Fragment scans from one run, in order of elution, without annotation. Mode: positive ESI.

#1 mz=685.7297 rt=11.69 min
[685.730,999]; [684.089,177]; [683.826,272]; [647.643,156]; [646.931,154]; [645.303,142]; [617.764,132]; [515.573,132]; [471.329,128]; [455.365,170]; [427.333,123]; [413.266,130]; [411.897,137]; [406.051,146]; [388.935,135]; [385.355,128]; [373.347,151]; [368.927,163]; [349.384,180]; [335.357,151]; [309.038,128]; [305.233,163]; [301.068,137]; [273.809,165]; [259.232,128]; [247.157,142]; [227.188,158]; [225.170,123]; [223.199,137]; [206.977,205]; [200.113,144]; [175.076,144]; [157.192,137]; [145.152,182]; [107.099,161]; [107.008,130]

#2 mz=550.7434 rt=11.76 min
[550.740,999]; [548.462,258]; [547.410,163]; [547.377,149]; [541.930,228]; [484.279,155]; [483.868,147]; [481.296,147]; [457.020,130]; [437.462,133]; [425.216,133]; [415.098,138]; [373.307,141]; [355.270,160]; [351.242,144]; [345.284,130]; [343.189,147]; [325.240,206]; [293.200,133]; [282.345,130]; [266.908,163]; [251.060,195]; [242.934,198]; [242.906,138]; [218.963,160]; [217.133,130]; [216.966,149]; [176.100,152]; [160.067,149]; [158.998,147]; [151.990,152]; [145.118,147]; [133.116,163]; [101.091,141]; [87.065,147]; [80.965,130]

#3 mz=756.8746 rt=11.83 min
[756.868,999]; [739.346,155]; [699.796,153]; [698.781,228]; [697.780,262]; [583.114,169]; [574.861,166]; [573.734,541]; [572.628,174]; [552.742,161]; [533.560,169]; [529.509,153]; [494.127,150]; [459.487,158]; [371.324,195]; [353.948,161]; [341.339,153]; [327.363,166]; [317.112,155]; [315.344,182]; [313.329,179]; [295.069,150]; [244.284,155]; [230.244,169]; [229.243,171]; [207.247,169]; [203.236,171]; [203.208,169]; [201.050,187]; [196.195,187]; [189.164,163]; [188.994,182]; [184.152,654]; [175.211,153]; [149.195,153]; [147.047,351]

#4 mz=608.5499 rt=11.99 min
[608.549,999]; [605.563,59]; [605.532,73]; [539.421,59]; [507.615,70]; [493.286,50]; [487.479,49]; [479.123,66]; [443.296,45]; [439.241,58]; [417.338,45]; [415.334,60]; [406.288,52]; [383.370,58]; [364.261,47]; [357.294,50]; [357.226,63]; [334.270,44]; [327.370,61]; [325.029,46]; [319.274,45]; [310.388,58]; [282.339,47]; [274.984,55]; [269.135,65]; [261.255,49]; [231.142,52]; [223.139,60]; [217.017,55]; [196.111,54]; [162.005,51]; [145.119,48]; [135.029,76]; [109.089,74]; [95.108,64]; [87.061,64]

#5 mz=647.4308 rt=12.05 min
[647.431,462]; [645.489,116]; [645.307,146]; [613.437,130]; [609.418,325]; [609.201,114]; [608.421,999]; [577.487,143]; [560.517,114]; [560.348,143]; [538.588,148]; [484.397,166]; [481.283,143]; [413.276,134]; [379.253,121]; [329.207,116]; [322.829,114]; [270.910,139]; [266.950,130]; [263.257,118]; [240.263,123]; [221.075,141]; [218.917,150]; [206.935,130]; [184.888,134]; [177.090,173]; [175.963,139]; [171.022,168]; [162.050,114]; [158.839,171]; [157.123,171]; [135.005,173]; [133.086,121]; [128.848,114]; [124.088,125]; [92.059,130]

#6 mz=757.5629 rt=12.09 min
[757.563,999]; [755.527,174]; [755.454,176]; [713.267,152]; [707.857,122]; [698.465,148]; [697.482,189]; [632.721,126]; [629.470,118]; [619.517,165]; [599.522,124]; [591.465,124]; [573.493,139]; [552.524,131]; [551.496,118]; [520.663,120]; [515.053,120]; [457.246,131]; [430.912,118]; [404.240,122]; [370.235,118]; [358.978,120]; [295.149,144]; [255.162,172]; [244.962,122]; [242.846,137]; [242.204,115]; [216.918,242]; [207.988,120]; [184.118,150]; [184.074,649]; [152.068,115]; [146.981,492]; [106.962,152]; [87.048,126]; [86.096,133]

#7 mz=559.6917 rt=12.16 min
[559.692,999]; [557.659,204]; [557.604,178]; [519.134,235]; [515.480,352]; [513.493,182]; [511.238,174]; [457.496,182]; [457.428,250]; [447.430,189]; [431.371,291]; [397.405,238]; [371.271,197]; [355.097,182]; [347.944,322]; [337.097,178]; [331.249,216]; [330.273,216]; [321.120,238]; [318.397,189]; [312.925,170]; [307.219,185]; [301.296,170]; [291.222,223]; [254.186,216]; [242.243,269]; [227.015,178]; [218.987,182]; [216.989,189]; [209.136,261]; [206.955,219]; [193.185,185]; [184.943,182]; [135.046,431]; [133.028,178]; [91.013,227]

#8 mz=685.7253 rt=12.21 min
[685.728,999]; [683.926,136]; [683.725,132]; [665.817,170]; [620.796,170]; [619.766,161]; [617.822,125]; [585.640,168]; [557.407,114]; [515.152,134]; [483.295,150]; [446.910,114]; [421.436,112]; [413.399,123]; [411.178,125]; [405.141,127]; [395.474,123]; [386.116,130]; [375.308,143]; [374.330,112]; [368.346,118]; [362.099,114]; [359.177,123]; [343.370,194]; [319.200,148]; [316.279,130]; [313.165,112]; [275.205,130]; [275.000,112]; [208.981,130]; [204.997,132]; [203.207,125]; [191.161,116]; [165.999,139]; [163.073,161]; [115.131,168]

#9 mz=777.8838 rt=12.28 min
[777.885,999]; [776.378,163]; [775.870,247]; [741.847,179]; [723.912,143]; [718.862,154]; [717.837,145]; [701.295,136]; [684.741,159]; [663.689,172]; [579.701,136]; [550.466,129]; [540.519,129]; [523.219,131]; [483.551,120]; [377.111,127]; [342.352,163]; [340.174,136]; [321.062,122]; [314.191,152]; [294.120,120]; [287.836,136]; [285.219,263]; [254.942,122]; [252.997,163]; [244.257,127]; [244.045,138]; [221.051,150]; [206.195,120]; [177.193,145]; [175.158,156]; [159.203,145]; [157.098,152]; [149.040,136]; [143.152,165]; [133.145,127]

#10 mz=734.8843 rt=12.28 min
[734.885,884]; [732.911,237]; [731.834,138]; [697.301,122]; [677.710,142]; [645.094,122]; [621.310,133]; [619.777,160]; [597.729,115]; [582.107,120]; [569.622,158]; [567.445,122]; [537.146,131]; [499.170,145]; [492.653,115]; [435.173,151]; [401.374,120]; [400.964,124]; [374.386,118]; [364.929,176]; [363.302,120]; [343.107,127]; [330.377,131]; [267.965,118]; [265.271,140]; [258.776,115]; [235.078,127]; [234.061,124]; [227.051,210]; [206.207,140]; [194.204,149]; [185.151,133]; [184.154,999]; [171.044,113]; [153.013,129]; [87.092,183]

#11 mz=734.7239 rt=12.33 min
[734.724,172]; [731.722,89]; [713.964,84]; [689.602,93]; [673.807,88]; [671.791,91]; [631.635,120]; [625.659,88]; [619.654,186]; [569.503,96]; [541.509,113]; [513.327,137]; [477.217,86]; [443.244,111]; [415.178,91]; [411.000,86]; [391.347,81]; [381.138,105]; [375.959,93]; [358.854,98]; [327.020,111]; [310.303,105]; [307.218,105]; [291.066,91]; [260.862,116]; [242.899,93]; [217.972,84]; [185.114,91]; [184.113,999]; [184.052,86]; [181.994,84]; [161.115,86]; [122.961,88]; [109.124,120]; [106.985,89]; [87.067,105]

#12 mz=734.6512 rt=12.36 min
[734.651,76]; [619.018,49]; [608.587,50]; [583.429,53]; [483.207,51]; [438.090,50]; [435.053,52]; [423.971,47]; [419.094,47]; [415.269,47]; [355.727,51]; [350.937,50]; [307.266,47]; [299.045,51]; [287.225,48]; [287.124,50]; [255.150,47]; [233.935,47]; [233.200,47]; [228.065,52]; [226.981,51]; [224.905,48]; [218.939,54]; [216.942,50]; [215.170,59]; [206.927,62]; [185.102,93]; [185.009,61]; [184.124,80]; [184.095,999]; [175.074,50]; [158.982,51]; [149.153,50]; [127.164,65]; [93.095,47]; [86.110,76]

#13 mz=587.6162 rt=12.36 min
[587.613,999]; [585.612,146]; [585.570,208]; [585.491,116]; [585.380,99]; [570.831,103]; [467.245,101]; [458.047,101]; [414.973,105]; [372.263,101]; [366.124,146]; [362.221,135]; [343.160,118]; [342.810,101]; [327.058,129]; [325.173,138]; [324.206,140]; [319.029,101]; [290.083,103]; [288.206,133]; [282.311,105]; [255.036,99]; [251.231,157]; [219.020,112]; [218.946,127]; [216.954,101]; [215.084,161]; [206.921,133]; [189.913,114]; [187.021,129]; [184.906,138]; [163.012,122]; [135.022,107]; [133.107,131]; [107.989,150]; [90.986,118]

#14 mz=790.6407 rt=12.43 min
[790.642,999]; [788.595,169]; [782.114,146]; [689.043,181]; [679.514,181]; [678.491,155]; [594.418,184]; [566.365,146]; [532.017,187]; [528.241,164]; [519.002,152]; [515.462,210]; [508.100,164]; [506.399,146]; [473.447,158]; [457.918,198]; [451.027,169]; [429.150,172]; [376.199,184]; [370.760,178]; [362.958,158]; [339.191,152]; [335.281,158]; [286.840,158]; [272.906,161]; [264.871,166]; [235.927,164]; [226.968,525]; [216.940,261]; [206.150,195]; [203.151,166]; [184.077,190]; [158.981,161]; [130.108,158]; [99.096,192]; [87.049,161]

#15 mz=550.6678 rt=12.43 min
[550.668,999]; [548.395,121]; [547.414,107]; [547.349,112]; [545.411,118]; [515.448,116]; [509.067,128]; [493.288,118]; [491.413,116]; [462.472,128]; [369.961,105]; [357.221,116]; [357.165,130]; [350.982,118]; [343.149,137]; [342.792,105]; [339.195,102]; [325.012,121]; [297.015,135]; [281.982,123]; [273.126,123]; [243.080,107]; [242.959,118]; [221.016,109]; [213.031,158]; [209.189,125]; [206.910,112]; [204.086,107]; [196.886,102]; [192.972,112]; [182.914,130]; [163.095,151]; [150.122,156]; [133.003,105]; [128.965,102]; [107.974,172]

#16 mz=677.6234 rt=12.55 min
[677.622,999]; [675.817,126]; [675.733,138]; [671.163,117]; [632.623,114]; [617.691,122]; [606.686,134]; [574.568,122]; [565.553,114]; [561.560,117]; [551.510,224]; [413.018,150]; [396.733,176]; [383.138,126]; [365.024,129]; [360.880,131]; [324.358,117]; [316.072,160]; [311.080,126]; [283.351,134]; [281.190,112]; [276.982,136]; [266.940,122]; [263.133,117]; [243.006,162]; [241.987,122]; [240.277,141]; [237.220,122]; [226.029,126]; [223.257,150]; [216.987,148]; [216.852,176]; [208.962,114]; [176.047,112]; [159.015,124]; [135.044,143]

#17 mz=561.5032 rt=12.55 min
[561.502,474]; [559.759,151]; [559.699,999]; [559.561,922]; [559.503,151]; [559.334,142]; [558.718,136]; [558.676,151]; [516.482,187]; [515.487,258]; [501.430,133]; [493.130,154]; [429.417,172]; [410.799,166]; [393.244,202]; [389.378,169]; [371.292,139]; [359.175,139]; [355.320,193]; [319.357,172]; [312.948,142]; [311.209,178]; [296.102,133]; [289.099,139]; [270.335,130]; [227.028,142]; [226.971,216]; [191.162,163]; [190.984,163]; [161.072,136]; [148.984,160]; [139.116,210]; [133.050,181]; [124.128,157]; [96.957,154]; [92.928,210]

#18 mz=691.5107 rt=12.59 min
[691.507,999]; [689.494,734]; [689.435,171]; [689.306,58]; [633.434,60]; [612.544,52]; [598.846,57]; [579.388,118]; [577.376,62]; [577.127,80]; [573.346,58]; [561.427,59]; [553.651,60]; [521.303,62]; [464.321,59]; [449.286,66]; [447.286,54]; [446.883,60]; [442.950,55]; [418.996,52]; [413.315,63]; [402.827,60]; [400.910,64]; [387.793,64]; [346.957,62]; [314.965,52]; [310.849,85]; [309.282,62]; [274.883,73]; [243.943,62]; [232.903,57]; [226.953,73]; [216.915,59]; [203.126,68]; [167.921,55]; [157.127,76]

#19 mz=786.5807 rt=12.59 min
[786.584,999]; [784.690,108]; [784.573,295]; [674.456,208]; [673.449,126]; [670.537,134]; [669.868,116]; [649.472,161]; [619.303,112]; [613.415,122]; [601.505,112]; [583.131,126]; [563.385,108]; [448.254,122]; [442.891,122]; [415.273,126]; [414.974,112]; [359.170,130]; [343.238,140]; [295.139,106]; [289.954,126]; [284.916,110]; [250.934,106]; [244.135,138]; [216.923,167]; [204.011,124]; [203.123,144]; [188.031,126]; [184.075,110]; [159.154,120]; [158.959,124]; [146.985,134]; [124.088,124]; [107.937,116]; [87.048,116]; [86.099,122]

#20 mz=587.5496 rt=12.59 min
[587.554,999]; [585.471,130]; [585.423,96]; [551.441,100]; [531.386,108]; [453.230,94]; [444.235,106]; [428.996,104]; [388.325,96]; [385.182,106]; [371.158,117]; [359.200,96]; [358.157,111]; [343.223,102]; [340.151,98]; [331.207,96]; [323.156,145]; [303.198,108]; [290.947,111]; [286.876,108]; [281.027,94]; [277.036,119]; [269.093,151]; [246.976,96]; [245.056,153]; [236.964,140]; [226.949,132]; [216.958,106]; [216.922,98]; [206.943,94]; [184.882,94]; [158.965,153]; [148.937,130]; [135.006,104]; [133.000,106]; [124.092,121]

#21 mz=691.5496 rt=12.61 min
[691.548,999]; [689.656,61]; [689.527,423]; [625.015,51]; [596.993,55]; [579.419,247]; [575.150,54]; [525.648,53]; [468.980,57]; [467.287,83]; [465.272,96]; [449.281,76]; [414.993,51]; [354.919,50]; [345.389,61]; [344.931,48]; [337.218,50]; [316.890,56]; [314.926,52]; [306.917,51]; [254.903,49]; [243.302,50]; [242.293,49]; [236.143,54]; [226.967,62]; [216.931,84]; [179.095,53]; [176.122,61]; [163.008,57]; [158.971,62]; [157.111,66]; [148.994,54]; [139.084,68]; [107.970,48]; [99.092,49]; [98.924,48]

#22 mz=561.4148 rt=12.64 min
[561.416,662]; [559.811,104]; [559.662,113]; [559.610,999]; [559.472,530]; [559.392,146]; [517.414,120]; [516.496,125]; [515.404,266]; [473.402,134]; [470.499,104]; [457.358,132]; [327.397,139]; [325.235,113]; [311.058,108]; [310.368,115]; [286.858,108]; [274.245,122]; [265.008,132]; [249.058,122]; [237.003,125]; [231.120,144]; [194.079,120]; [190.935,139]; [184.915,101]; [175.066,170]; [173.007,181]; [163.031,151]; [158.995,261]; [149.119,111]; [123.964,132]; [108.994,127]; [107.990,125]; [99.059,146]; [96.940,132]; [90.993,170]

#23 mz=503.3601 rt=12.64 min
[503.361,999]; [501.480,102]; [501.414,145]; [501.378,243]; [500.466,90]; [500.359,125]; [491.553,103]; [459.355,171]; [458.363,94]; [457.435,103]; [457.348,249]; [413.435,86]; [399.310,143]; [397.325,84]; [390.275,100]; [382.355,88]; [368.240,109]; [357.264,113]; [347.257,115]; [309.245,97]; [297.154,90]; [254.854,105]; [238.919,88]; [231.030,82]; [218.992,92]; [216.953,113]; [206.931,102]; [184.919,169]; [165.948,105]; [162.078,94]; [158.987,97]; [140.984,103]; [135.029,137]; [107.076,133]; [90.992,111]; [80.964,143]

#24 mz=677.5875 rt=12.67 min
[677.593,999]; [675.688,138]; [675.648,114]; [660.684,110]; [633.177,105]; [632.577,114]; [631.588,110]; [631.547,110]; [609.583,108]; [565.515,154]; [552.476,169]; [541.609,108]; [538.274,105]; [523.456,132]; [505.522,130]; [503.530,114]; [483.502,140]; [421.330,125]; [415.389,108]; [371.277,103]; [361.992,103]; [359.210,134]; [342.866,132]; [323.046,116]; [304.028,114]; [293.251,112]; [277.213,173]; [255.123,108]; [245.006,103]; [227.014,110]; [216.982,182]; [192.125,132]; [184.149,140]; [167.910,134]; [165.132,110]; [124.108,143]

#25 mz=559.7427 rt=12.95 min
[559.744,999]; [557.898,230]; [557.731,234]; [557.677,278]; [515.533,552]; [515.091,200]; [514.419,204]; [445.502,217]; [440.409,213]; [422.511,217]; [400.412,226]; [389.291,248]; [385.916,200]; [379.344,217]; [371.393,252]; [361.346,243]; [323.312,204]; [323.084,217]; [305.111,243]; [300.103,278]; [298.950,243]; [295.280,287]; [289.216,204]; [269.242,221]; [256.048,304]; [250.083,226]; [228.125,300]; [197.077,230]; [196.781,195]; [194.944,248]; [177.188,208]; [159.101,252]; [150.996,278]; [96.960,221]; [87.082,282]; [84.897,261]

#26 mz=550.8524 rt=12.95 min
[550.851,999]; [549.174,90]; [548.806,83]; [535.791,116]; [531.056,99]; [489.599,112]; [439.529,83]; [420.393,89]; [396.320,105]; [381.954,117]; [357.291,116]; [353.401,107]; [309.296,103]; [305.073,81]; [301.330,99]; [300.141,99]; [293.090,128]; [289.246,110]; [289.182,87]; [288.273,99]; [280.252,99]; [279.198,94]; [262.289,119]; [255.186,105]; [227.078,107]; [223.078,81]; [217.013,98]; [193.092,96]; [164.990,81]; [159.079,103]; [159.034,110]; [149.058,130]; [147.175,98]; [91.016,103]; [82.990,130]; [80.977,116]

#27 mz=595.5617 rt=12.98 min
[593.741,146]; [593.700,102]; [592.859,96]; [592.753,163]; [539.576,172]; [538.586,418]; [538.310,113]; [537.582,999]; [527.428,126]; [525.198,109]; [516.251,96]; [511.137,94]; [503.600,94]; [443.148,107]; [421.186,94]; [410.769,126]; [408.861,107]; [399.377,126]; [356.067,137]; [339.318,118]; [335.185,115]; [333.121,100]; [316.312,148]; [299.116,115]; [252.967,113]; [239.177,122]; [221.031,124]; [217.001,133]; [185.963,111]; [185.039,100]; [182.949,120]; [178.178,100]; [159.030,126]; [149.043,91]; [133.139,120]; [108.010,139]

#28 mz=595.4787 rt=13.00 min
[593.644,107]; [593.386,70]; [557.120,66]; [540.508,87]; [539.512,112]; [538.651,91]; [538.515,233]; [537.512,999]; [536.710,107]; [530.959,63]; [515.435,66]; [468.908,66]; [434.172,90]; [432.281,72]; [405.059,78]; [387.054,58]; [371.310,90]; [357.335,57]; [355.196,82]; [347.131,70]; [344.307,64]; [342.844,100]; [338.291,67]; [321.309,64]; [311.180,57]; [292.918,88]; [283.067,87]; [200.906,76]; [176.105,105]; [159.006,96]; [157.151,79]; [135.029,136]; [133.120,73]; [133.020,69]; [121.011,91]; [80.963,73]

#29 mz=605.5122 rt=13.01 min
[605.516,120]; [603.532,328]; [603.425,91]; [559.506,91]; [550.397,93]; [542.747,84]; [539.526,311]; [538.514,478]; [538.462,95]; [537.511,999]; [523.268,88]; [476.442,81]; [468.103,84]; [419.326,86]; [417.318,104]; [415.285,98]; [371.318,84]; [371.232,81]; [369.284,95]; [355.144,102]; [339.231,93]; [331.191,82]; [316.767,102]; [291.254,109]; [282.182,109]; [281.101,79]; [274.965,88]; [255.112,93]; [230.975,84]; [227.013,95]; [217.116,136]; [210.933,95]; [196.913,106]; [193.162,115]; [176.103,102]; [115.046,97]

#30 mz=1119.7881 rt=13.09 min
[1116.833,56]; [1115.817,71]; [960.755,68]; [924.794,58]; [776.573,74]; [611.294,89]; [609.340,71]; [609.291,60]; [609.153,91]; [607.303,81]; [606.938,66]; [606.106,55]; [605.235,68]; [604.985,46]; [599.384,68]; [553.374,55]; [549.770,58]; [540.705,60]; [540.488,59]; [540.424,63]; [539.404,136]; [539.139,50]; [538.404,360]; [537.463,90]; [537.397,999]; [536.898,80]; [536.806,49]; [524.206,50]; [472.974,55]; [470.996,77]; [468.940,49]; [468.264,66]; [465.979,49]; [414.981,59]; [331.976,62]; [128.077,77]

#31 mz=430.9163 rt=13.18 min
[429.325,223]; [429.290,266]; [428.353,94]; [428.313,146]; [371.170,291]; [365.096,62]; [363.950,65]; [362.935,54]; [325.231,69]; [318.239,77]; [311.283,52]; [294.930,112]; [289.686,121]; [287.086,92]; [285.029,92]; [284.328,123]; [245.107,71]; [243.054,73]; [238.020,100]; [231.094,77]; [228.956,90]; [226.950,749]; [221.194,137]; [216.922,75]; [182.891,96]; [182.155,65]; [158.964,999]; [138.904,123]; [90.980,254]; [88.971,135]

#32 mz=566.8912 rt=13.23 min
[565.342,107]; [547.445,83]; [514.280,83]; [431.917,118]; [428.076,83]; [386.925,109]; [365.103,95]; [362.920,95]; [360.918,87]; [346.787,85]; [344.957,99]; [331.201,97]; [311.304,97]; [310.312,101]; [309.319,124]; [298.349,116]; [294.937,89]; [283.279,103]; [282.274,136]; [258.962,83]; [254.915,85]; [244.954,95]; [242.843,99]; [229.043,89]; [227.959,105]; [226.952,999]; [222.116,114]; [202.880,120]; [185.896,120]; [184.891,118]; [162.044,111]; [161.084,112]; [158.966,582]; [152.083,89]; [102.092,95]; [90.976,273]

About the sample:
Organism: Mus musculus
Mass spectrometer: maXis
Health: healthy
Genotype: germ free
Sex: female
Method: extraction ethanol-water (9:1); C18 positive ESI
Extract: ethanol-water (9:1)
Dataset: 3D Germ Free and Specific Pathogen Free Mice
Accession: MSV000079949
